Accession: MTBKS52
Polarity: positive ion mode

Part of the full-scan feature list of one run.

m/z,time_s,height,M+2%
102.089,1056,2.5e1,-
575.533,1056,2.5e1,-
560.516,1056,1.9e1,-
570.581,1056,1.8e1,-
720.731,1056,1.6e1,-
633.613,1056,2.6e1,-
562.783,1056,1.3e1,-
645.578,1057,2.3e1,-
157.084,1057,1.1e1,-
582.583,1057,4.0e1,-
401.936,1057,2.3e1,-
519.468,1057,1.4e1,-
486.257,1057,1.1e1,-
362.931,1058,5.5e1,-
646.624,1058,4.2e1,-
596.598,1058,3.7e1,-
551.525,1058,2.4e1,-
574.530,1058,2.3e1,-
530.843,1058,2.2e1,-
556.558,1058,1.6e1,-
173.080,1058,1.3e1,-
604.572,1058,4.6e1,-
606.598,1058,4.5e1,-
674.641,1058,3.7e1,-
605.569,1058,3.3e1,-
702.860,1058,3.2e1,-
545.486,1058,2.1e1,-
197.980,1058,1.7e1,-
511.499,1058,1.3e1,-
598.835,1058,1.2e1,-
660.623,1059,4.3e1,-
498.903,1059,3.5e1,-
644.601,1059,3.5e1,-
630.599,1059,3.0e1,-
535.500,1059,2.6e1,-
553.542,1059,2.4e1,-
512.524,1059,2.1e1,-
809.862,1059,1.5e1,-
124.086,1059,1.2e1,-
540.546,1059,3.5e1,-
559.493,1059,2.0e1,-
703.609,1059,1.3e1,-
620.611,1060,6.0e1,-
564.548,1060,4.9e1,-
802.794,1060,2.8e1,-
539.530,1060,2.3e1,-
487.361,1060,1.9e1,-
594.591,1060,5.3e1,-
562.528,1060,3.4e1,-
533.484,1060,2.0e1,-
473.224,1060,8.8e0,-
606.587,1061,5.8e1,-
662.658,1061,5.4e1,-
658.621,1061,3.1e1,-
534.489,1061,3.0e1,-
560.519,1061,2.6e1,-
686.671,1061,2.0e1,-
518.455,1061,1.6e1,-
647.614,1061,2.5e1,-
170.101,1061,1.1e1,-
495.474,1061,9.1e0,-
632.595,1062,4.8e1,-
579.563,1062,3.4e1,-
643.575,1062,2.7e1,-
688.693,1062,2.6e1,-
670.613,1062,2.3e1,-
530.852,1062,2.1e1,-
544.472,1062,1.9e1,-
537.504,1062,2.7e1,-
586.514,1062,2.4e1,-
498.494,1062,2.0e1,-
618.589,1063,4.9e1,-
524.514,1063,3.0e1,-
616.568,1063,5.0e1,-
578.568,1063,4.8e1,-
536.510,1063,3.0e1,-
621.615,1063,3.0e1,-
339.352,1063,2.4e1,-
613.541,1063,2.2e1,-
520.487,1063,1.9e1,-
497.482,1063,1.8e1,-
571.491,1063,1.6e1,-
741.858,1063,1.3e1,-
622.619,1064,6.0e1,-
568.576,1064,4.8e1,-
609.464,1064,4.2e1,-
538.528,1064,3.7e1,-
574.520,1064,3.3e1,-
565.547,1064,3.1e1,-
534.494,1064,2.7e1,-
615.556,1064,2.7e1,-
535.485,1064,2.4e1,-
608.603,1064,5.7e1,-
636.641,1064,5.2e1,-
617.555,1064,3.4e1,-
563.533,1064,3.0e1,-
561.499,1064,2.8e1,-
659.615,1064,2.2e1,-
569.466,1064,1.5e1,-
580.575,1065,5.7e1,-
550.534,1065,4.9e1,-
566.560,1065,4.7e1,-
577.539,1065,4.4e1,-
587.515,1065,3.8e1,-
603.546,1065,3.5e1,-
521.474,1065,1.6e1,-
506.468,1065,1.6e1,-
610.619,1065,5.0e1,-
590.559,1065,4.6e1,-
576.544,1065,4.3e1,-
593.569,1065,3.7e1,-
607.578,1065,3.6e1,-
554.561,1065,3.4e1,-
217.106,1065,3.1e1,-
647.630,1065,2.8e1,-
674.660,1065,2.7e1,-
523.490,1065,2.6e1,-
719.679,1065,9.7e0,-
582.576,1066,4.8e1,-
547.486,1066,2.7e1,-
566.570,1066,4.3e1,-
589.538,1066,3.7e1,-
229.143,1066,2.2e1,-
533.461,1066,1.8e1,-
538.533,1067,3.7e1,-
609.618,1067,2.1e1,-
422.806,1068,4.5e1,-
108.962,1070,2.0e1,-
259.884,1070,4.8e1,-
126.965,1070,3.1e1,-
159.969,1071,5.3e1,-
124.960,1071,2.7e1,-
158.005,1071,2.6e1,-
113.012,1071,2.4e1,-
215.893,1071,2.0e1,-
114.971,1072,4.3e1,-
163.992,1072,2.8e1,-
130.007,1072,1.5e1,-
575.667,1072,1.7e1,-
346.794,1072,1.5e1,-
245.869,1073,4.1e1,-
353.829,1073,3.5e1,-
176.961,1073,1.5e1,-
253.905,1073,5.8e1,-
341.812,1073,5.5e1,-
133.932,1073,3.1e1,-
201.976,1074,2.7e1,-
139.468,1074,1.6e1,-
271.898,1074,2.6e1,-
320.868,1074,1.7e1,-
199.983,1075,6.1e1,-
156.968,1075,5.4e1,-
110.519,1075,3.0e1,-
294.859,1075,2.9e1,-
183.987,1076,2.8e1,-
131.973,1076,2.2e1,-
271.889,1076,2.0e1,-
109.020,1076,2.0e1,-
112.958,1076,5.4e1,-
140.955,1076,3.4e1,-
163.994,1076,2.0e1,-
187.965,1076,1.6e1,-
321.899,1076,1.0e1,-
185.986,1076,9.1e0,-
304.895,1077,4.8e1,-
100.510,1077,2.1e1,-
454.780,1077,1.5e1,-
127.452,1077,1.3e1,-
494.808,1077,3.9e1,-
299.899,1077,3.8e1,-
451.788,1077,1.9e1,-
449.785,1077,1.9e1,-
185.926,1077,1.3e1,-
125.978,1077,1.1e1,-
512.822,1078,4.2e1,-
148.969,1078,1.2e1,-
304.891,1078,5.1e1,-
138.965,1078,8.1e0,-
259.888,1079,5.8e1,-
112.962,1079,4.6e1,-
110.522,1079,3.3e1,-
597.641,1079,1.8e1,-
642.639,1079,1.7e1,-
148.473,1079,1.3e1,-
126.965,1079,3.2e1,-
256.893,1079,2.9e1,-
478.731,1079,1.3e1,-
276.896,1080,3.1e1,-
146.980,1080,2.0e1,-
127.458,1080,1.6e1,-
299.907,1080,4.6e1,-
127.967,1080,1.4e1,-
243.889,1080,9.4e0,-
130.012,1081,1.0e1,-
411.776,1081,9.1e0,-
595.652,1082,1.2e1,-
286.894,1082,9.5e0,-
480.729,1082,3.0e1,-
131.973,1082,2.3e1,-
155.990,1082,1.7e1,-
552.666,1082,1.3e1,-
453.780,1083,5.1e1,-
149.954,1083,3.5e1,-
364.792,1083,1.4e1,-
365.797,1083,1.3e1,-
217.861,1083,1.3e1,-
113.016,1083,1.3e1,-
257.883,1083,1.2e1,-
206.435,1083,1.1e1,-
511.717,1083,8.1e0,-
328.924,1083,7.1e0,-
521.720,1083,1.0e1,-
275.891,1084,4.2e1,-
156.969,1084,3.1e1,-
247.871,1084,1.7e1,-
481.730,1084,1.6e1,-
244.874,1084,3.2e1,-
285.894,1084,2.4e1,-
115.964,1085,3.7e1,-
288.897,1085,2.1e1,-
299.909,1085,1.8e1,-
318.796,1085,3.2e1,-
509.722,1086,2.8e1,-
274.907,1086,1.1e1,-
131.927,1086,1.1e1,-
148.471,1086,1.0e1,-
410.772,1086,1.0e1,-
145.931,1086,3.5e1,-
193.926,1087,1.4e1,-
470.801,1087,8.1e0,-
241.894,1088,2.6e1,-
598.645,1088,7.9e0,-
127.455,1088,9.1e0,-
263.872,1089,4.6e1,-
110.519,1089,1.5e1,-
480.710,1089,2.6e1,-
361.805,1089,1.4e1,-
265.864,1089,9.1e0,-
464.715,1089,8.1e0,-
115.970,1090,3.7e1,17
187.958,1090,1.1e1,-
230.897,1090,8.2e0,-
160.973,1090,7.8e0,-
453.777,1091,3.4e1,-
149.955,1091,2.1e1,-
406.793,1091,1.7e1,-
285.892,1091,1.5e1,-
223.987,1091,7.8e0,-
361.794,1092,1.4e1,-
124.958,1092,1.3e1,-
136.463,1092,8.1e0,-
131.976,1093,1.4e1,-
135.948,1093,8.1e0,-
108.964,1093,8.1e0,-
409.777,1093,1.2e1,-
153.951,1093,1.0e1,-
108.961,1093,1.0e1,-
176.971,1094,9.1e0,-
304.899,1094,2.0e1,-
100.507,1095,1.4e1,-
288.897,1095,7.2e0,-
117.934,1095,2.3e1,-
149.952,1095,1.8e1,-
137.968,1095,1.0e1,-
276.904,1096,1.6e1,-
143.959,1097,4.4e1,-
111.022,1097,1.9e1,-
114.968,1098,4.4e1,-
145.931,1098,4.2e1,-
151.954,1098,9.1e0,-
363.796,1099,2.5e1,-
193.924,1099,1.6e1,-
100.932,1099,8.1e0,-
287.897,1099,3.4e1,-
263.872,1099,3.2e1,-
169.982,1100,9.8e0,-
187.957,1100,8.1e0,-
115.966,1101,2.3e1,-
149.951,1101,1.1e1,-
131.971,1102,1.0e1,-
303.900,1102,1.8e1,-
138.970,1102,1.4e1,-
124.961,1103,8.1e0,-
111.023,1104,1.4e1,-
414.758,1104,8.1e0,-
108.959,1104,7.1e0,-
246.867,1105,5.4e1,-
112.960,1105,1.7e1,-
304.894,1105,1.4e1,-
100.507,1105,9.1e0,-
287.888,1106,2.4e1,-
303.892,1106,1.2e1,-
261.869,1106,9.1e0,-
143.963,1107,4.2e1,-
182.982,1108,4.7e1,-
263.868,1108,3.0e1,-
115.964,1108,1.7e1,-
163.941,1109,9.1e0,-
258.892,1109,5.1e1,-
414.750,1109,9.1e0,-
293.854,1109,8.1e0,-
145.934,1110,4.6e1,-
143.959,1110,4.2e1,-
118.944,1110,3.5e1,-
159.968,1111,3.0e1,-
111.022,1111,1.2e1,-
100.934,1112,1.7e1,-
291.858,1112,7.1e0,-
111.968,1113,1.8e1,-
241.895,1113,1.3e1,-
135.947,1114,2.2e1,-
107.952,1114,1.8e1,-
143.962,1114,4.3e1,-
118.947,1114,3.1e1,-
130.969,1115,5.9e1,-
111.973,1115,1.3e1,-
408.790,1116,2.2e1,-
146.936,1116,2.1e1,-
235.877,1116,8.1e0,-
101.966,1116,1.0e1,-
112.956,1117,1.2e1,-
195.919,1118,7.8e0,-
143.962,1119,4.1e1,-
156.969,1120,1.1e1,-
305.905,1120,8.1e0,-
186.960,1121,4.3e1,-
241.884,1121,1.6e1,-
100.931,1121,1.5e1,-
107.949,1123,1.3e1,-
117.938,1124,3.5e1,-
135.944,1124,2.5e1,-
143.962,1125,4.2e1,-
125.965,1125,8.1e0,-
143.958,1126,3.5e1,-
139.963,1126,2.9e1,-
145.932,1126,4.3e1,-
118.945,1127,4.6e1,-
246.862,1128,1.9e1,-
406.788,1128,7.1e0,-
118.942,1128,3.7e1,-
142.965,1130,2.7e1,-
130.969,1131,4.6e1,-
107.954,1131,1.9e1,-
258.884,1132,3.3e1,-
100.935,1133,1.1e1,-
139.961,1133,2.5e1,-
141.000,1133,9.1e0,-
130.966,1134,2.8e1,-
186.956,1134,3.7e1,-
145.932,1135,3.4e1,-
263.872,1136,1.5e1,-
139.969,1138,1.7e1,-
182.984,1138,1.5e1,-
100.931,1138,1.2e1,-
149.947,1138,8.1e0,-
128.955,1139,4.3e1,-
163.944,1141,2.1e1,-
114.969,1141,1.5e1,-
107.952,1142,1.7e1,-
100.930,1142,1.2e1,-
118.942,1143,4.4e1,-
241.900,1143,1.1e1,-
130.969,1144,3.8e1,-
117.937,1144,3.5e1,-
186.959,1144,3.5e1,-
139.964,1144,1.8e1,-
163.940,1146,1.6e1,-
154.967,1147,9.1e0,-
135.947,1147,3.5e1,-
107.957,1149,1.6e1,-
163.944,1149,1.8e1,-
145.931,1150,3.9e1,-
130.966,1150,3.5e1,-
143.960,1152,3.4e1,-
135.945,1152,2.6e1,-
137.964,1152,8.1e0,-
159.964,1153,1.4e1,-
195.920,1153,1.0e1,-
118.944,1154,3.7e1,-
186.962,1155,3.5e1,-
114.965,1155,9.1e0,-
258.892,1155,1.5e1,-
236.938,1155,1.0e1,-
111.027,1155,7.1e0,-
159.964,1156,1.2e1,-
100.935,1157,1.1e1,-
281.056,1157,8.1e0,-
139.965,1159,1.7e1,-
107.949,1160,1.7e1,-
114.973,1160,1.4e1,-
128.955,1161,4.2e1,-
182.965,1161,1.0e1,-
158.000,1161,8.1e0,-
107.954,1163,1.6e1,-
186.961,1165,3.4e1,-
140.996,1165,1.1e1,-
135.949,1166,2.4e1,-
453.789,1168,9.1e0,-
